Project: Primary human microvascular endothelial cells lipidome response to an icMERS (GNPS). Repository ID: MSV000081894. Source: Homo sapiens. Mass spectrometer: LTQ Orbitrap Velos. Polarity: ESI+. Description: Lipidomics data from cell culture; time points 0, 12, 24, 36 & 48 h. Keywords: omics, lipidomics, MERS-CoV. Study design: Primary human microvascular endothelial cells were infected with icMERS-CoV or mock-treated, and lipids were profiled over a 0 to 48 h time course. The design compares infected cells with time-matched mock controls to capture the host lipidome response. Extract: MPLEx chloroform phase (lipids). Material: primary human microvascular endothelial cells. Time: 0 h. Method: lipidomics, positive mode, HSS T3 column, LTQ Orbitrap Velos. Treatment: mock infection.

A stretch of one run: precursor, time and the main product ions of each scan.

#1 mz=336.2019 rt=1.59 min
101.069 (rel. 15.5) 143.091 (rel. 28.3) 152.190 (rel. 18.4) 271.299 (rel. 20.3) 275.974 (rel. 25.3) 291.137 (rel. 35.0) 293.802 (rel. 35.2) 301.207 (rel. 30.1)
318.188 (rel. 100.0) 319.258 (rel. 58.8)

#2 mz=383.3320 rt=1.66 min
179.138 (rel. 16.3) 237.197 (rel. 15.3) 247.196 (rel. 39.5) 271.286 (rel. 13.5) 323.077 (rel. 14.2) 325.056 (rel. 12.4) 327.193 (rel. 21.1) 347.222 (rel. 17.4)
365.224 (rel. 100.0) 366.340 (rel. 29.9)

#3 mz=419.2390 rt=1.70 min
271.205 (rel. 32.0) 293.138 (rel. 26.2) 299.212 (rel. 38.9) 320.979 (rel. 38.6) 342.257 (rel. 32.6) 356.083 (rel. 39.8) 359.084 (rel. 46.5) 363.310 (rel. 29.8)
401.152 (rel. 100.0) 402.125 (rel. 87.5)

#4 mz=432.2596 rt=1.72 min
275.207 (rel. 47.9) 289.208 (rel. 42.1) 303.229 (rel. 36.1) 321.029 (rel. 38.1) 335.125 (rel. 38.2) 371.134 (rel. 31.7) 372.972 (rel. 48.0) 389.397 (rel. 46.0)
415.108 (rel. 100.0) 416.254 (rel. 91.4)

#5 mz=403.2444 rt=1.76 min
271.273 (rel. 13.8) 305.082 (rel. 21.0) 328.130 (rel. 18.2) 329.261 (rel. 42.7) 341.043 (rel. 14.4) 343.266 (rel. 39.3) 366.369 (rel. 13.8) 384.693 (rel. 27.5)
385.420 (rel. 100.0) 386.401 (rel. 85.5)

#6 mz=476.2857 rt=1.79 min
151.139 (rel. 19.4) 347.287 (rel. 25.4) 414.991 (rel. 19.2) 417.072 (rel. 54.4) 419.434 (rel. 16.6) 433.275 (rel. 24.3) 441.055 (rel. 15.4) 442.296 (rel. 21.8)
459.034 (rel. 71.5) 460.212 (rel. 100.0)

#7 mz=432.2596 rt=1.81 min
97.119 (rel. 7.7) 113.139 (rel. 9.9) 123.152 (rel. 8.8) 167.152 (rel. 7.9) 271.317 (rel. 7.6) 302.283 (rel. 7.9) 369.224 (rel. 8.4) 397.154 (rel. 14.5)
414.168 (rel. 17.0) 415.281 (rel. 100.0)

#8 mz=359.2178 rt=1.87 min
116.036 (rel. 14.9) 255.189 (rel. 41.2) 271.241 (rel. 25.7) 282.319 (rel. 17.4) 301.199 (rel. 38.3) 311.203 (rel. 16.8) 314.932 (rel. 14.8) 327.336 (rel. 16.5)
341.209 (rel. 100.0) 342.094 (rel. 44.1)

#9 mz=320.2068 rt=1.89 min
81.085 (rel. 6.5) 115.134 (rel. 10.7) 123.149 (rel. 9.3) 257.223 (rel. 11.7) 267.304 (rel. 8.9) 275.180 (rel. 13.4) 278.984 (rel. 7.1) 285.092 (rel. 16.2)
302.342 (rel. 16.1) 303.189 (rel. 100.0)

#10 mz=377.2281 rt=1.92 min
156.910 (rel. 11.0) 261.022 (rel. 10.8) 273.238 (rel. 10.6) 279.168 (rel. 15.3) 317.133 (rel. 13.1) 331.192 (rel. 9.7) 333.087 (rel. 14.8) 341.933 (rel. 18.0)
359.095 (rel. 100.0) 360.234 (rel. 36.9)

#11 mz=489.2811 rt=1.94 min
149.059 (rel. 18.4) 351.265 (rel. 16.5) 369.252 (rel. 20.5) 391.069 (rel. 25.2) 426.966 (rel. 42.3) 453.198 (rel. 18.2) 454.345 (rel. 20.1) 471.362 (rel. 67.9)
472.285 (rel. 100.0) 481.203 (rel. 73.1)

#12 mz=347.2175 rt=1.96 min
113.096 (rel. 16.0) 131.024 (rel. 9.1) 136.085 (rel. 15.6) 147.191 (rel. 9.1) 185.192 (rel. 12.1) 267.282 (rel. 12.3) 304.989 (rel. 11.8) 313.242 (rel. 28.1)
331.306 (rel. 100.0) 331.981 (rel. 13.1)
